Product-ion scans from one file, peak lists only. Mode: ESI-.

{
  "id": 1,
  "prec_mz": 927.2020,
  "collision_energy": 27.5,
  "MZ": [79.9560, 96.9588, 269.0818, 299.0928, 314.1164, 324.0275, 439.1064, 440.1097, 487.0878],
  "ab": [0.07, 1.00, 0.02, 0.01, 0.02, 0.01, 0.67, 0.07, 0.01]
}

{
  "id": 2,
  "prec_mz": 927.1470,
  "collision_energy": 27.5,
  "MZ": [107.0127, 109.0284, 121.0284, 151.0027, 163.0029, 178.9977, 255.0297, 271.0248, 301.0351, 302.0382, 316.0224, 449.0728, 477.0672, 478.0711],
  "ab": [0.09, 0.04, 0.07, 0.32, 0.05, 0.16, 0.06, 0.04, 1.00, 0.07, 0.06, 0.05, 0.62, 0.05]
}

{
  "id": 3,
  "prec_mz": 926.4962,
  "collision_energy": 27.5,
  "MZ": [145.0285, 266.1172, 617.3854, 618.3873],
  "ab": [0.65, 0.15, 1.00, 0.26]
}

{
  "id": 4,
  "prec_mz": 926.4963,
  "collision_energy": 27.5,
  "MZ": [71.0125, 78.9576, 152.0616, 207.1027, 209.1171, 255.2329, 352.2532, 427.3377, 721.1686, 732.9789, 861.0802],
  "ab": [1.00, 0.33, 0.30, 0.32, 0.95, 0.43, 0.32, 0.34, 0.33, 0.35, 0.34]
}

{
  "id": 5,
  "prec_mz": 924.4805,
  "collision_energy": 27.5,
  "MZ": [78.9578, 80.9638, 88.9867, 89.0233, 96.9588, 116.9271, 140.9858, 154.9079, 209.1171, 225.0060, 300.9978, 397.1366, 517.6552, 635.7462],
  "ab": [0.49, 0.21, 1.00, 0.27, 0.73, 0.25, 0.21, 0.19, 0.31, 0.19, 0.28, 0.19, 0.19, 0.20]
}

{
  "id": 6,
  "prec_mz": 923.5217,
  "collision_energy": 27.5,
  "MZ": [71.0125, 89.0233, 101.0232, 113.0235, 116.9273, 125.0232, 209.1177, 210.1205, 227.1282, 255.2327, 379.1239, 397.1347, 415.1481, 653.3727],
  "ab": [0.16, 0.16, 0.14, 0.08, 0.09, 0.07, 1.00, 0.05, 0.09, 0.62, 0.16, 0.44, 0.07, 0.05]
}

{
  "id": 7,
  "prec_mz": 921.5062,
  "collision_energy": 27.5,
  "MZ": [71.0125, 97.0283, 99.0075, 101.0232, 163.1119, 181.1225, 207.1019, 225.1127, 243.1236, 255.2326, 397.1334, 605.2437, 861.4850, 862.4866],
  "ab": [0.16, 0.10, 0.17, 0.08, 0.08, 0.14, 0.47, 0.62, 0.21, 0.57, 0.08, 0.15, 1.00, 0.15]
}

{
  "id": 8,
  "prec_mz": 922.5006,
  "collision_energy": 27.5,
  "MZ": [71.0126, 89.0236, 114.8614, 116.9274, 223.1335, 224.1368, 255.2319, 307.0693, 397.1365, 398.1397, 533.7599, 589.3325, 627.3332],
  "ab": [0.32, 0.22, 0.25, 1.00, 0.78, 0.53, 0.36, 0.27, 0.40, 0.54, 0.26, 0.32, 0.31]
}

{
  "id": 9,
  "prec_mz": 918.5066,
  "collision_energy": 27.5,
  "MZ": [71.0126, 78.9576, 79.9560, 80.9637, 89.0231, 96.9588, 125.0231, 171.1010, 207.1020, 209.1182, 277.2176, 293.2121, 397.1342, 844.5408],
  "ab": [1.00, 0.43, 0.36, 0.44, 0.25, 0.34, 0.20, 0.47, 0.23, 0.21, 0.22, 0.44, 0.28, 0.45]
}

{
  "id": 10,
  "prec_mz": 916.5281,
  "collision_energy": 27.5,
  "MZ": [71.0126, 78.9176, 79.9561, 80.9638, 89.0232, 223.1337, 239.1290, 293.2111, 294.2151, 295.2269, 296.2322, 397.1372, 471.3437, 831.3821],
  "ab": [0.76, 0.41, 0.80, 0.85, 0.54, 0.78, 0.54, 1.00, 0.77, 0.96, 0.41, 0.42, 0.44, 0.47]
}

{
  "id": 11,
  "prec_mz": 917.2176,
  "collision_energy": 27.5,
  "MZ": [65.0018, 97.0282, 109.0283, 121.0284, 149.0236, 165.0184, 193.0135, 271.0245, 287.0563, 300.0272, 315.0508, 316.0541, 395.0074, 396.0093],
  "ab": [0.03, 0.03, 0.02, 0.13, 0.01, 0.36, 0.05, 0.05, 0.02, 0.09, 1.00, 0.07, 0.30, 0.02]
}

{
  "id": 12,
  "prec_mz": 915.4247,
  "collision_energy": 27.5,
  "MZ": [151.0026, 178.9981, 226.0270, 227.0349, 243.0296, 254.0216, 255.0293, 271.0246, 272.0288, 300.0273, 300.9986, 301.0338, 463.0880, 464.0914],
  "ab": [0.05, 0.02, 0.05, 0.02, 0.10, 0.04, 0.05, 0.47, 0.05, 0.52, 0.02, 0.14, 1.00, 0.09]
}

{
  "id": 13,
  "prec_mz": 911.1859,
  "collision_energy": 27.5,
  "MZ": [139.0026, 151.0025, 255.0293, 271.0246, 287.0193, 299.0195, 300.0274, 301.0344, 316.0220, 317.0297, 447.0928, 448.0961, 463.0876, 464.0910],
  "ab": [0.08, 0.10, 0.11, 0.33, 0.11, 0.09, 0.34, 0.26, 0.34, 0.39, 0.59, 0.09, 1.00, 0.10]
}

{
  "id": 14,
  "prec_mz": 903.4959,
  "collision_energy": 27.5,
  "MZ": [71.0125, 83.0490, 89.0232, 101.0232, 113.0233, 163.1120, 195.1384, 209.1177, 227.1285, 277.2172, 295.2278, 296.2310, 397.1349, 415.1456],
  "ab": [0.10, 0.03, 0.08, 0.08, 0.04, 0.03, 0.10, 0.67, 0.09, 0.10, 1.00, 0.06, 0.25, 0.11]
}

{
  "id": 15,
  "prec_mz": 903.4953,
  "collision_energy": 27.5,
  "MZ": [71.0125, 83.0489, 89.0231, 101.0231, 113.0232, 195.1384, 209.1176, 210.1209, 227.1283, 277.2169, 295.2276, 296.2310, 397.1347, 415.1454],
  "ab": [0.13, 0.05, 0.10, 0.09, 0.05, 0.10, 0.88, 0.05, 0.09, 0.11, 1.00, 0.09, 0.33, 0.10]
}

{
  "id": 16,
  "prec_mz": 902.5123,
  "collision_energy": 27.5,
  "MZ": [62.9841, 71.0127, 89.0230, 101.0231, 116.9276, 125.0231, 171.1021, 201.1124, 209.1175, 225.1128, 277.2172, 293.2122, 294.2170, 397.1349],
  "ab": [0.43, 0.62, 0.43, 0.42, 0.45, 0.44, 0.43, 0.66, 1.00, 0.43, 0.76, 0.62, 0.42, 0.73]
}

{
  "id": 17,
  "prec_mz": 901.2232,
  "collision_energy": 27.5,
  "MZ": [65.0020, 93.0331, 97.0282, 109.0283, 121.0284, 165.0184, 166.0212, 193.0135, 271.0244, 300.0271, 315.0509, 316.0542, 395.0077, 396.0114],
  "ab": [0.03, 0.02, 0.02, 0.02, 0.12, 0.34, 0.02, 0.06, 0.05, 0.08, 1.00, 0.10, 0.29, 0.03]
}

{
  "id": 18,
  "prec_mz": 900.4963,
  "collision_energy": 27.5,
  "MZ": [62.9840, 71.0127, 78.9579, 79.9561, 80.9640, 85.0287, 96.9588, 148.9913, 230.0542, 277.2180, 291.1939, 293.2126, 397.1342, 471.3473],
  "ab": [0.80, 0.94, 0.53, 0.87, 1.00, 0.40, 0.55, 0.38, 0.37, 0.63, 0.38, 0.79, 0.36, 0.42]
}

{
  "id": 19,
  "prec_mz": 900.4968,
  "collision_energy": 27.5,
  "MZ": [69.9150, 69.9191, 71.0125, 79.9561, 80.9637, 89.0229, 94.9796, 97.0283, 134.9748, 164.9854, 207.1014, 225.0067, 293.2124, 815.3827],
  "ab": [0.21, 0.16, 0.28, 0.49, 1.00, 0.17, 0.19, 0.13, 0.14, 0.21, 0.16, 0.30, 0.19, 0.36]
}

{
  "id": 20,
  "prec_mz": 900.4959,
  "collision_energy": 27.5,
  "MZ": [62.9840, 71.0126, 75.0074, 78.9175, 78.9577, 79.9560, 80.9639, 94.9798, 164.9856, 171.1017, 225.0068, 293.2134, 295.2261, 815.3904],
  "ab": [0.30, 0.29, 0.16, 0.19, 0.16, 0.66, 1.00, 0.23, 0.16, 0.16, 0.33, 0.13, 0.12, 0.27]
}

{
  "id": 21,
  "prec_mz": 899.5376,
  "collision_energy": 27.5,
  "MZ": [71.0125, 80.9641, 89.0232, 171.1016, 207.1019, 209.1176, 211.1329, 225.1125, 253.0924, 291.1964, 293.2119, 309.2069, 327.2176, 397.1346],
  "ab": [0.30, 0.26, 0.15, 0.18, 0.17, 0.19, 0.16, 0.16, 0.30, 0.24, 1.00, 0.15, 0.56, 0.23]
}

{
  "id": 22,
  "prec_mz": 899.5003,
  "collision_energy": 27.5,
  "MZ": [71.0125, 89.0231, 101.0232, 113.0232, 125.0232, 195.1383, 205.1228, 223.1334, 277.2171, 295.2275, 296.2311, 397.1348, 415.1454, 621.2758],
  "ab": [0.15, 0.10, 0.09, 0.05, 0.05, 0.18, 0.05, 0.54, 0.12, 1.00, 0.09, 0.28, 0.10, 0.07]
}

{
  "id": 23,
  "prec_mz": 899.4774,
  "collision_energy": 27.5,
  "MZ": [71.0125, 89.0232, 101.0232, 113.0231, 125.0234, 209.1177, 227.1283, 255.2325, 379.1241, 397.1346, 415.1432, 635.3644, 653.3766, 899.4761],
  "ab": [0.14, 0.11, 0.11, 0.07, 0.06, 1.00, 0.27, 0.51, 0.16, 0.67, 0.11, 0.07, 0.11, 0.40]
}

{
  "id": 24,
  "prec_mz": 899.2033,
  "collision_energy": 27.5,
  "MZ": [109.0283, 123.0439, 177.0183, 189.0186, 217.0136, 219.0291, 231.0293, 271.0248, 300.0272, 301.0345, 341.0663, 447.0929, 451.1031, 452.1061],
  "ab": [0.14, 0.08, 0.16, 0.35, 0.29, 0.11, 0.09, 0.10, 0.16, 0.12, 0.75, 0.18, 1.00, 0.12]
}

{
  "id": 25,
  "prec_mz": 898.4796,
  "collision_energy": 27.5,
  "MZ": [71.0128, 75.0073, 78.9579, 80.9638, 89.0231, 101.0229, 201.1131, 209.1186, 225.1119, 255.2326, 293.2126, 309.2068, 311.2220, 397.1320],
  "ab": [0.43, 1.00, 0.28, 0.88, 0.29, 0.25, 0.50, 0.28, 0.41, 0.48, 0.44, 0.25, 0.24, 0.27]
}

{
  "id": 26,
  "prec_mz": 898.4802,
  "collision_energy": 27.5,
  "MZ": [62.9839, 71.0125, 78.9577, 80.9639, 85.0284, 89.0230, 109.0640, 125.0233, 207.1020, 209.1174, 225.1127, 253.0935, 293.2125, 397.1352],
  "ab": [0.24, 0.43, 0.24, 0.46, 0.27, 0.33, 0.22, 0.25, 0.40, 0.36, 0.46, 0.28, 1.00, 0.39]
}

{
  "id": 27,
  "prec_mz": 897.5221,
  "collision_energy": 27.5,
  "MZ": [71.0125, 89.0231, 101.0231, 111.0803, 197.1179, 211.1337, 223.1336, 253.0930, 291.1964, 293.2121, 309.2072, 310.2100, 397.1341, 545.2966],
  "ab": [0.13, 0.09, 0.07, 0.08, 0.39, 0.09, 0.24, 0.22, 0.31, 0.35, 1.00, 0.10, 0.12, 0.07]
}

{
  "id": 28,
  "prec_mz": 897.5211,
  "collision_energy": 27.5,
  "MZ": [71.0124, 89.0230, 101.0233, 111.0801, 197.1176, 211.1336, 223.1337, 253.0925, 291.1967, 292.2002, 293.2119, 309.2068, 310.2101, 397.1344],
  "ab": [0.09, 0.07, 0.08, 0.12, 0.55, 0.10, 0.16, 0.18, 0.29, 0.05, 0.25, 1.00, 0.06, 0.09]
}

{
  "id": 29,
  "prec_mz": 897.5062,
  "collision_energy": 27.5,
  "MZ": [71.0125, 75.0075, 89.0232, 101.0232, 113.0234, 171.1018, 199.0965, 201.1124, 207.1020, 225.1129, 255.2327, 397.1350, 415.1447, 897.5070],
  "ab": [1.00, 0.33, 0.15, 0.17, 0.09, 0.53, 0.08, 0.10, 0.14, 0.10, 0.65, 0.39, 0.10, 0.11]
}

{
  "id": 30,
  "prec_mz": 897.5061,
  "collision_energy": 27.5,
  "MZ": [71.0125, 89.0231, 101.0232, 113.0233, 171.1018, 199.0969, 201.1125, 207.1019, 225.1126, 255.2327, 397.1349, 415.1451, 861.4856, 897.5035],
  "ab": [1.00, 0.19, 0.16, 0.10, 0.47, 0.12, 0.18, 0.27, 0.17, 0.82, 0.40, 0.09, 0.14, 0.25]
}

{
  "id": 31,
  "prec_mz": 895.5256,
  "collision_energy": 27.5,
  "MZ": [71.0126, 87.0075, 88.0028, 88.9868, 89.0231, 101.0232, 209.1177, 210.1211, 227.1283, 235.0820, 255.2326, 379.1249, 397.1347, 415.1448],
  "ab": [0.04, 0.06, 0.04, 1.00, 0.34, 0.03, 0.25, 0.02, 0.03, 0.02, 0.15, 0.03, 0.11, 0.02]
}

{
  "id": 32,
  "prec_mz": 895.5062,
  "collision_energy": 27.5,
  "MZ": [71.0127, 111.0804, 185.1173, 191.1438, 197.1176, 209.1176, 211.1332, 245.1913, 253.0927, 289.1809, 291.1966, 307.1915, 308.1926, 309.2070],
  "ab": [0.11, 0.12, 0.09, 0.10, 0.65, 0.18, 0.15, 0.17, 0.33, 0.88, 0.39, 0.82, 0.08, 1.00]
}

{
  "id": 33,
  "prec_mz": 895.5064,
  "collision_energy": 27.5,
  "MZ": [71.0125, 87.0076, 101.0234, 111.0806, 197.1175, 209.1175, 211.1331, 245.1906, 253.0926, 263.2016, 289.1807, 291.1964, 307.1913, 309.2070],
  "ab": [0.10, 0.09, 0.09, 0.12, 0.65, 0.20, 0.10, 0.13, 0.37, 0.13, 0.73, 0.28, 0.79, 1.00]
}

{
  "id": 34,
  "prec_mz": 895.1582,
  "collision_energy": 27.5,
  "MZ": [151.0026, 243.0295, 255.0295, 271.0244, 285.0403, 298.9833, 299.9909, 300.0273, 301.0338, 315.0148, 433.0772, 434.0804, 447.0561, 461.0717],
  "ab": [0.07, 0.07, 0.18, 0.38, 0.58, 0.07, 0.26, 0.74, 0.20, 0.19, 1.00, 0.09, 0.39, 0.25]
}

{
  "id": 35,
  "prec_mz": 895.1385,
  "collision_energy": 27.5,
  "MZ": [65.0018, 97.0283, 109.0284, 121.0284, 149.9947, 165.0184, 193.0136, 271.0246, 287.0561, 300.0273, 315.0509, 316.0539, 395.0075, 396.0112],
  "ab": [0.03, 0.02, 0.01, 0.13, 0.01, 0.34, 0.05, 0.05, 0.01, 0.08, 1.00, 0.08, 0.29, 0.02]
}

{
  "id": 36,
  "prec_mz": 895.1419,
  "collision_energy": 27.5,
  "MZ": [65.0019, 97.0283, 121.0284, 165.0183, 193.0136, 271.0244, 295.0245, 296.0311, 300.0272, 315.0508, 316.0541, 395.0074, 396.0107, 447.0717],
  "ab": [0.03, 0.03, 0.16, 0.42, 0.05, 0.05, 0.08, 0.03, 0.10, 1.00, 0.08, 0.29, 0.03, 0.25]
}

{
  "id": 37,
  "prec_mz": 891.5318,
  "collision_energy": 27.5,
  "MZ": [71.0125, 83.0490, 89.0231, 101.0232, 113.0232, 125.0231, 209.1176, 210.1210, 227.1281, 235.0823, 283.2641, 379.1245, 397.1346, 415.1450],
  "ab": [0.18, 0.05, 0.13, 0.14, 0.09, 0.07, 1.00, 0.05, 0.10, 0.05, 0.59, 0.07, 0.39, 0.08]
}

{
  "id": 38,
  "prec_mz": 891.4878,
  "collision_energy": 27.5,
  "MZ": [69.9808, 87.0075, 99.9246, 116.9274, 117.9277, 197.1173, 235.0809, 253.0930, 291.1968, 309.2069, 327.2174, 545.2944, 563.3052, 891.4869],
  "ab": [0.07, 0.10, 0.09, 1.00, 0.08, 0.08, 0.06, 0.13, 0.08, 0.42, 0.32, 0.08, 0.06, 0.21]
}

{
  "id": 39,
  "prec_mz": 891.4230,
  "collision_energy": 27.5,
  "MZ": [71.0125, 88.9868, 89.0229, 116.9274, 125.0234, 175.0389, 201.1127, 209.1177, 223.1336, 227.1279, 300.9980, 309.2092, 397.1353, 415.1453],
  "ab": [0.24, 0.13, 0.13, 0.09, 0.19, 0.12, 0.43, 1.00, 0.65, 0.15, 0.11, 0.13, 0.30, 0.10]
}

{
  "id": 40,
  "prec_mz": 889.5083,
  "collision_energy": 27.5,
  "MZ": [61.9870, 116.9274, 171.1020, 197.1174, 209.1177, 253.0926, 289.1800, 291.1952, 293.2129, 294.2123, 307.1910, 309.2073, 341.2326, 889.5027],
  "ab": [1.00, 0.16, 0.08, 0.08, 0.17, 0.22, 0.09, 0.16, 0.51, 0.10, 0.13, 0.19, 0.43, 0.44]
}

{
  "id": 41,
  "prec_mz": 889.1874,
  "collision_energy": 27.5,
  "MZ": [79.9560, 96.9589, 110.9747, 125.0230, 141.9563, 359.1515, 424.0831, 439.1065, 440.1098],
  "ab": [0.22, 0.89, 0.01, 0.02, 0.03, 0.01, 0.02, 1.00, 0.11]
}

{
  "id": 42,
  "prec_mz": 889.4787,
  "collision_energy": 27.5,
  "MZ": [71.0126, 73.0282, 89.0231, 99.9245, 101.0231, 116.9274, 117.0182, 117.9274, 151.1120, 169.1225, 195.1383, 277.2172, 295.2275, 889.4794],
  "ab": [0.07, 0.04, 0.06, 0.10, 0.04, 1.00, 0.05, 0.05, 0.05, 0.22, 0.06, 0.05, 0.18, 0.60]
}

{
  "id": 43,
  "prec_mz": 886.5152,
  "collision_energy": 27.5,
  "MZ": [61.9870, 80.9639],
  "ab": [1.00, 0.02]
}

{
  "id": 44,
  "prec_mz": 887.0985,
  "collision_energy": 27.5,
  "MZ": [65.0020, 97.0282, 109.0283, 121.0285, 165.0184, 166.0217, 193.0136, 271.0249, 287.0554, 300.0273, 315.0509, 316.0540, 395.0075, 396.0109],
  "ab": [0.03, 0.03, 0.02, 0.15, 0.40, 0.02, 0.05, 0.07, 0.02, 0.09, 1.00, 0.08, 0.26, 0.02]
}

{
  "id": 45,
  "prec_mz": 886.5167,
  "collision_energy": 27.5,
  "MZ": [61.9870, 80.9639],
  "ab": [1.00, 0.02]
}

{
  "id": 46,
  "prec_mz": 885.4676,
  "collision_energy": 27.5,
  "MZ": [61.9870, 71.0125, 79.9561, 80.9639, 85.0282, 94.9797, 122.9746, 125.0230, 148.9900, 164.9856, 225.0069, 799.3932, 800.3987, 885.4640],
  "ab": [0.97, 0.11, 0.45, 1.00, 0.07, 0.22, 0.07, 0.07, 0.10, 0.21, 0.39, 0.95, 0.23, 0.57]
}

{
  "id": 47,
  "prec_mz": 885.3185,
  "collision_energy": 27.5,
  "MZ": [133.0285, 161.0235, 245.0607, 263.0714, 272.0480, 273.0556, 291.0663, 319.0608, 335.0558, 549.2340, 550.2380, 687.2447, 705.2548, 706.2581],
  "ab": [0.17, 0.69, 0.16, 0.11, 0.13, 0.26, 0.15, 0.11, 0.12, 1.00, 0.11, 0.25, 0.53, 0.10]
}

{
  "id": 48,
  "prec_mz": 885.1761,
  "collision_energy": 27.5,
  "MZ": [65.0019, 83.0124, 107.0126, 109.0284, 121.0284, 151.0027, 178.9978, 245.0448, 255.0298, 273.0398, 301.0351, 302.0388, 380.9918, 381.9969],
  "ab": [0.05, 0.02, 0.08, 0.02, 0.08, 0.34, 0.15, 0.01, 0.02, 0.02, 1.00, 0.09, 0.29, 0.02]
}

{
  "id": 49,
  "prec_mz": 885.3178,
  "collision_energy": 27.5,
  "MZ": [161.0235, 265.0505, 289.0494, 291.0660, 292.0385, 293.0455, 294.0492, 317.0450, 335.0561, 705.2562, 722.2578, 723.2650, 724.2698, 885.3187],
  "ab": [0.04, 0.07, 0.03, 0.05, 0.03, 1.00, 0.08, 0.03, 0.04, 0.03, 0.17, 0.23, 0.03, 0.12]
}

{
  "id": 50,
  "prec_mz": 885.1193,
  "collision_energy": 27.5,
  "MZ": [271.0249, 285.0043, 297.9755, 299.0192, 312.9988, 314.0431, 315.0503, 328.0222, 329.0260, 343.0455, 344.0490, 423.0025, 424.0065, 461.1090],
  "ab": [0.05, 0.08, 0.21, 0.08, 0.53, 0.09, 0.08, 0.75, 0.06, 1.00, 0.08, 0.56, 0.05, 0.18]
}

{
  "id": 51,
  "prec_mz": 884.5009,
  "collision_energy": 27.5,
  "MZ": [61.9870],
  "ab": [1.00]
}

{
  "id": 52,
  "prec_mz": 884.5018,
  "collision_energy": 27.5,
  "MZ": [61.9870, 80.9639, 207.1021],
  "ab": [1.00, 0.01, 0.01]
}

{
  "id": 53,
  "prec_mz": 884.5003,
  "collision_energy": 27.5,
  "MZ": [61.9870],
  "ab": [1.00]
}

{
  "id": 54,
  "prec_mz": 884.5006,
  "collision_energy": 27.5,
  "MZ": [61.9870],
  "ab": [1.00]
}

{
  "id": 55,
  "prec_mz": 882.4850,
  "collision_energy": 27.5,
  "MZ": [61.9870],
  "ab": [1.00]
}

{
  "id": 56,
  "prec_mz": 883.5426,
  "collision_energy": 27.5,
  "MZ": [61.9870, 71.0126, 80.9639, 85.0282, 89.0231, 171.1019, 253.0932, 277.2176, 291.1965, 293.2130, 295.2277, 309.2073, 311.2234, 327.2174],
  "ab": [1.00, 0.11, 0.26, 0.08, 0.09, 0.19, 0.24, 0.36, 0.10, 0.20, 0.25, 0.16, 0.18, 0.39]
}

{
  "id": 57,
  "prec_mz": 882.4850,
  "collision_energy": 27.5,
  "MZ": [61.9870],
  "ab": [1.00]
}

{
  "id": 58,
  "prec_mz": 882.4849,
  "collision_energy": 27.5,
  "MZ": [61.9870, 80.9638],
  "ab": [1.00, 0.01]
}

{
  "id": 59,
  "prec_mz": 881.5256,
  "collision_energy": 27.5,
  "MZ": [61.9870, 71.0127, 89.0232, 101.0231, 197.1173, 201.1126, 209.1175, 253.0924, 255.2337, 291.1968, 293.2119, 294.2151, 309.2071, 397.1359],
  "ab": [1.00, 0.03, 0.04, 0.04, 0.09, 0.07, 0.09, 0.09, 0.09, 0.03, 0.33, 0.03, 0.15, 0.06]
}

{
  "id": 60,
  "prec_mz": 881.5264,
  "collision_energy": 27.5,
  "MZ": [61.9870, 71.0125, 89.0232, 101.0232, 197.1177, 201.1125, 209.1176, 253.0929, 255.2325, 291.1969, 293.2122, 294.2155, 309.2068, 397.1351],
  "ab": [0.24, 0.23, 0.17, 0.12, 0.32, 0.44, 0.57, 0.30, 0.46, 0.13, 1.00, 0.10, 0.57, 0.37]
}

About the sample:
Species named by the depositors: Carya illinoinensis
MS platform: Q Exactive
Data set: Reference metabolome of Carya illinoinensis, several tissues, redundant spectra removed
